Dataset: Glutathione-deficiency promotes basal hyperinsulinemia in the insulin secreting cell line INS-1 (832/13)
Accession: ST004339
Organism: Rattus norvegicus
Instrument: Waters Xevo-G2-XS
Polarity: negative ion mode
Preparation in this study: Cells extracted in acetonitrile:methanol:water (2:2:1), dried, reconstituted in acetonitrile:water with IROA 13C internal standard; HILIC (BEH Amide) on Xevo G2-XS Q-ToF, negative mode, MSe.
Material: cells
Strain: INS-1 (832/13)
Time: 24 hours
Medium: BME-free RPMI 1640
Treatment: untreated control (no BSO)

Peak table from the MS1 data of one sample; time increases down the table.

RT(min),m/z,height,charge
2.74,481.312,1.1e4,1
2.74,584.346,1.1e4,1
2.74,534.355,1.0e4,1
2.74,311.222,4.8e3,-
2.74,92.926,1.1e4,-
2.74,342.077,5.1e3,-
2.74,235.074,5.0e3,-
2.75,912.575,5.1e3,-
2.75,462.297,3.3e4,1
2.76,483.270,2.3e4,1
2.76,658.417,8.2e3,1
2.76,582.319,1.3e4,1
2.77,508.570,5.2e3,-
2.77,481.254,2.1e4,1
2.77,334.055,5.4e3,-
2.77,896.569,5.2e3,-
2.78,283.263,7.6e3,-
2.78,558.568,5.1e3,-
2.78,281.247,9.0e3,1
2.78,400.101,7.2e3,1
2.78,794.547,5.7e3,-
2.79,506.552,9.7e3,-
2.79,307.110,5.6e3,-
2.79,935.566,5.5e3,1
2.80,685.527,1.6e4,1
2.80,332.058,1.4e4,-
2.80,737.533,1.2e4,1
2.80,687.542,1.0e4,-
2.80,556.555,8.0e3,-
2.80,907.536,3.4e4,1
2.80,867.540,1.5e4,1
2.80,735.521,1.2e4,1
2.80,895.567,1.1e4,-
2.80,576.283,5.4e3,1
2.80,540.177,4.8e3,1
2.81,494.324,1.5e4,1
2.81,251.078,1.2e4,-
2.81,237.090,7.9e3,-
2.81,285.123,5.6e3,-
2.82,893.555,1.2e4,1
2.82,912.570,1.3e4,1
2.82,376.079,1.2e4,1
2.82,267.063,9.5e3,-
2.82,473.144,6.4e3,1
2.83,869.552,3.2e4,1
2.83,544.313,1.5e4,1
2.83,242.962,1.2e4,-
2.83,843.538,9.7e3,1
2.83,897.566,7.4e3,-
2.83,278.934,4.9e3,-
2.83,492.310,7.9e3,1
2.84,909.552,6.2e4,1
2.84,808.512,1.0e4,1
2.84,883.837,3.5e4,1
2.84,885.851,2.0e4,-
2.84,871.543,1.6e4,1
2.84,832.514,1.1e4,-
2.84,542.302,7.4e3,-
2.84,884.081,6.4e3,-
2.84,747.499,5.3e3,-
2.85,911.566,3.2e4,-
2.85,530.532,2.0e4,-
2.85,588.258,5.1e3,-
2.85,480.529,2.0e4,-
2.85,255.232,9.8e3,-
2.85,480.710,5.0e3,-
2.87,162.272,2.5e4,-
2.87,582.238,7.7e3,1
2.87,806.496,5.9e3,-
2.88,857.817,8.9e3,-
2.88,144.030,6.2e3,-
2.88,503.294,5.7e3,-
2.88,157.036,5.4e3,-
2.88,267.067,1.1e4,-
2.88,329.189,9.5e3,1
2.89,855.503,2.4e4,1
2.89,516.285,1.0e4,1
2.89,560.236,6.0e3,-
2.90,466.293,9.0e3,1
2.91,538.262,1.3e4,1
2.91,862.557,1.2e4,-
2.91,234.929,5.2e3,-
2.92,199.953,1.2e4,-
2.92,241.964,8.1e3,-
2.93,536.247,9.3e3,1
2.93,498.260,4.8e3,1
2.93,278.937,6.6e3,-
2.94,502.273,3.4e4,1
2.94,330.918,8.8e3,-
2.94,200.951,7.9e3,-
2.94,356.914,6.0e3,-
2.94,863.562,4.8e3,-
2.94,464.310,8.4e3,1
2.95,242.962,1.7e4,-
2.95,602.301,1.1e4,1
2.95,552.307,9.7e3,1
2.95,604.311,6.6e3,1
2.95,554.316,5.4e3,-
2.96,476.277,2.2e4,1
2.96,462.298,8.1e3,1
2.96,298.070,7.3e3,-
2.96,528.306,5.1e4,1
2.96,578.300,4.9e4,1
2.96,833.520,4.6e4,-
2.96,831.503,1.2e4,-
2.96,398.265,9.7e3,1
2.96,307.112,6.7e3,-
2.96,345.937,6.2e3,-
2.96,300.066,5.9e3,-
2.97,452.278,7.0e4,1
2.97,508.339,6.6e4,1
2.97,509.341,1.3e4,1
2.97,255.212,6.0e3,-
2.98,346.934,9.4e3,-
2.98,510.233,4.7e3,-
2.99,197.956,2.5e4,-
2.99,436.282,1.5e4,1
2.99,241.964,7.8e3,-
2.99,224.951,6.7e3,-
3.00,302.928,3.1e4,-
3.00,380.905,1.7e4,-
3.00,406.901,9.1e3,-
3.00,405.905,5.5e3,-
3.00,306.096,4.7e3,-
3.00,805.489,7.1e3,-
3.01,554.300,2.4e4,1
3.01,450.261,1.5e4,1
3.01,266.996,7.7e3,-
3.01,310.093,4.7e3,-
3.01,504.308,2.6e4,1
3.01,242.959,1.5e4,-
3.01,555.301,5.8e3,-
3.01,928.589,5.6e3,1
3.02,265.046,6.9e3,-
3.02,926.578,5.4e3,1
3.02,807.504,1.0e4,-
3.04,528.285,3.1e4,1
3.04,291.203,5.6e3,-
3.04,249.122,5.2e3,-
3.06,524.279,1.6e4,1
3.06,282.956,7.0e3,-
3.06,526.289,5.1e3,1
3.07,500.276,3.6e4,1
3.07,296.099,1.1e4,-
3.07,836.541,4.4e4,1
3.07,810.528,2.1e4,1
3.07,336.898,6.3e3,1
3.08,140.984,2.4e4,-
3.08,303.928,6.2e3,-
3.09,237.090,1.4e4,1
3.09,301.931,1.4e4,-
3.09,95.933,1.2e4,-
3.09,141.979,6.0e4,1
3.09,242.959,1.3e4,-
3.09,502.268,9.1e3,-
3.10,893.554,6.1e3,-
3.10,869.552,1.6e4,1
3.10,812.541,6.7e3,1
3.10,895.569,6.2e3,1
3.11,907.533,1.5e4,1
3.11,867.537,8.0e3,1
3.11,379.908,7.4e3,-
3.11,344.975,6.6e3,-
3.12,909.552,3.5e4,1
3.12,979.467,7.9e3,1
3.12,476.276,6.1e3,-
3.12,786.528,4.8e3,1
3.13,911.564,2.3e4,1
3.13,885.849,1.8e4,-
3.13,883.835,1.3e4,-
3.13,943.491,9.3e3,1
3.13,843.537,7.0e3,1
3.13,941.483,6.2e3,1
3.13,235.074,5.0e3,-
3.14,881.520,5.2e4,1
3.14,452.276,1.6e4,1
3.14,871.541,1.0e4,1
3.14,277.186,4.8e3,-
3.15,855.502,1.3e4,1
3.15,189.034,5.1e3,-
3.16,262.088,5.1e3,-
3.16,450.260,5.0e3,1
3.16,404.941,6.9e3,-
3.17,861.549,2.4e4,1
3.18,398.264,9.3e3,-
3.18,831.504,8.3e3,-
3.18,833.519,3.7e4,-
3.18,224.067,1.2e4,-
3.18,402.042,8.4e3,1
3.18,419.080,5.9e3,1
3.19,258.056,1.5e4,-
3.19,255.212,3.0e4,-
3.19,254.209,1.7e4,-
3.19,243.169,4.6e3,-
3.20,254.205,1.6e4,-
3.20,805.488,5.8e3,-
3.20,253.204,5.1e3,-
3.20,807.503,1.2e4,-
3.21,277.186,1.8e4,-
3.21,276.181,1.1e4,-
3.21,265.049,9.3e3,-
3.21,327.264,8.1e3,1
3.23,366.066,9.9e3,1
3.24,473.143,1.0e4,1
3.24,248.021,8.1e3,-
3.24,266.034,1.3e4,-
3.26,271.161,5.0e3,-
3.26,345.108,4.8e3,-
3.27,387.162,9.8e3,-
3.27,156.041,8.7e3,-
3.28,668.433,8.7e3,1
3.28,308.140,2.2e4,1
3.28,188.080,1.1e4,-
3.29,188.083,1.0e4,-
3.29,227.066,9.7e3,-
3.29,388.104,9.3e3,1
3.29,261.054,2.2e4,-
3.31,318.206,5.0e3,-
3.31,674.389,8.4e3,1
3.31,549.101,4.6e3,1
3.32,514.284,4.5e4,1
3.32,485.090,2.1e4,1
3.34,268.075,1.2e4,-
3.34,129.892,1.2e4,-
3.35,448.520,1.8e4,-
3.35,314.102,5.5e3,-
3.35,181.049,5.0e3,-
3.35,237.090,1.4e4,-
3.36,238.186,1.7e4,-
3.36,251.078,5.6e3,-
3.36,745.364,4.6e3,-
3.37,235.143,2.2e4,1
3.37,232.925,1.1e4,-
3.37,134.883,8.1e3,-
3.37,266.034,6.1e3,-
3.37,308.201,2.9e4,-
3.37,307.196,2.2e4,-
3.37,235.146,2.1e4,1
3.37,293.150,7.7e3,1
3.37,306.193,7.2e3,-
3.37,358.198,6.5e3,-
3.37,189.052,5.7e3,-
3.38,260.069,1.2e4,-
3.38,154.946,8.7e3,-
3.38,350.186,1.0e4,1
3.38,359.170,9.5e3,-
3.38,416.189,9.5e3,-
3.38,270.218,9.4e3,-
3.39,488.090,2.7e4,1
3.39,261.054,1.6e4,-
3.39,297.076,1.3e4,-
3.39,227.066,1.2e4,-
3.39,257.145,1.1e4,-
3.39,276.103,8.6e3,-
3.39,313.237,7.5e3,-
3.39,281.092,7.2e3,-
3.39,329.258,6.2e3,-
3.39,231.044,5.5e3,-
3.39,384.132,5.4e3,-
3.39,178.017,4.9e3,-
3.39,287.143,6.2e4,-
3.39,201.070,4.9e4,1
3.39,124.989,3.7e4,-
3.39,309.100,2.5e4,-
3.39,153.997,2.3e4,-
3.39,300.039,2.1e4,-
3.39,226.039,1.4e4,-
3.39,258.056,1.3e4,-
3.39,106.979,1.3e4,-
3.39,286.141,1.2e4,-
3.39,79.956,1.0e4,-
3.39,180.033,9.7e3,-
3.39,337.057,9.2e3,-
3.39,158.027,9.0e3,-
3.39,456.206,6.9e3,-
3.39,208.027,6.3e3,-
3.39,254.078,5.2e3,-
3.39,343.212,5.0e3,-
3.39,124.006,5.0e3,-
3.39,176.038,4.9e3,-
3.39,384.138,4.6e3,-
3.40,225.172,6.6e4,-
3.40,224.168,2.9e4,-
3.40,137.985,1.1e4,-
3.40,223.164,6.0e3,-
3.40,329.093,5.5e3,-
3.40,210.017,5.0e4,-
3.40,222.990,2.0e4,-
3.41,257.924,2.8e4,-
3.41,276.930,2.8e4,-
3.41,259.921,1.9e4,-
3.41,214.913,1.3e4,1
3.41,234.929,6.3e3,-
3.41,252.940,6.2e3,-
3.41,312.906,2.6e4,1
3.41,330.918,2.1e4,1
3.41,275.090,1.7e4,-
3.41,260.919,1.3e4,-
3.41,380.905,1.1e4,-
3.41,404.940,6.1e3,1
3.42,300.967,1.5e4,-
3.42,442.140,9.4e3,1
3.42,194.048,8.5e3,-
3.42,275.933,5.7e3,-
3.42,260.073,5.2e3,-
3.42,371.103,3.1e4,1
3.42,469.140,1.3e4,-
3.42,293.180,1.2e4,-
3.42,400.102,9.0e3,1
3.42,172.956,8.9e3,-
3.42,292.178,7.8e3,-
3.42,300.066,6.2e3,-
3.42,311.911,5.8e3,-
3.42,399.104,4.8e3,-
3.43,221.128,9.1e3,-
3.43,250.980,5.4e3,-
3.43,597.301,4.7e3,-
3.43,471.137,5.0e3,-
3.43,342.077,4.6e3,-
3.44,407.278,5.4e4,1
3.44,501.204,4.9e3,-
3.45,223.039,2.3e4,-
3.45,243.134,9.1e3,-
3.45,501.198,5.3e3,1
3.45,249.054,4.5e4,-
3.45,219.045,2.8e4,1
3.46,345.249,6.4e3,-
3.46,182.011,5.8e3,-
3.46,281.089,5.7e3,-
3.46,345.253,8.2e3,-
3.46,336.898,6.7e3,1
3.46,344.248,6.0e3,-
3.47,162.041,2.9e4,1
3.47,208.934,1.9e4,-
3.47,210.931,9.2e3,-
3.47,540.177,7.5e3,-
3.47,166.834,5.4e3,-
3.47,258.056,5.4e3,-
3.47,164.837,1.2e4,-
3.47,348.053,9.7e3,1
3.47,236.057,6.7e3,-
3.47,286.910,6.2e3,-
3.48,232.925,2.0e4,1
3.48,159.904,7.8e3,-
3.49,155.910,4.7e4,1
3.49,119.035,5.7e3,-
3.49,295.105,1.1e4,1
3.49,229.119,5.9e3,-
3.50,222.076,1.5e4,-
3.50,300.039,1.1e4,-
3.50,258.052,5.0e3,-
3.51,330.168,1.6e4,-
3.51,329.164,1.3e4,-
3.51,233.059,8.4e3,-
3.51,221.058,7.7e3,-
3.51,261.054,5.9e3,-
3.51,328.160,5.2e3,-
3.51,185.054,4.8e3,-
3.51,164.071,5.2e4,1
3.51,118.040,5.4e3,-
3.52,407.279,2.9e4,1
3.52,325.197,1.1e4,-
3.53,208.061,1.1e4,1
3.53,207.161,4.2e4,-
3.53,214.071,1.9e4,-
3.53,206.158,1.8e4,-
3.53,182.929,1.6e4,-
3.53,249.145,1.1e4,-
3.53,253.155,8.2e3,-
3.53,134.893,6.6e3,-
3.53,205.155,4.8e3,-
3.54,555.349,8.1e3,1
3.54,184.926,8.1e3,-
3.54,252.442,6.4e3,-
3.56,147.030,2.2e4,-
3.58,158.007,5.4e3,-
3.58,186.044,4.5e4,-
3.58,132.010,2.2e4,1
3.58,89.023,1.2e4,1
3.59,270.972,1.0e4,-
3.60,213.077,5.1e4,-
3.64,201.024,8.2e3,1
3.67,189.033,4.2e4,-
3.67,155.045,3.2e4,-
3.67,267.067,2.0e4,-
3.67,197.807,7.6e3,-
3.67,568.266,7.4e3,1
3.67,207.112,8.5e3,-
3.69,195.810,5.8e3,-
3.69,619.288,4.8e3,1
3.70,524.298,1.2e4,1
3.70,269.108,5.3e3,-
3.72,522.281,5.2e3,1
3.74,130.086,1.3e4,1
3.74,174.076,1.3e4,1
3.75,189.040,1.7e4,-
3.75,142.049,1.0e4,-
3.76,201.069,1.3e4,-
3.76,303.015,5.8e3,1
3.76,167.082,5.0e3,1
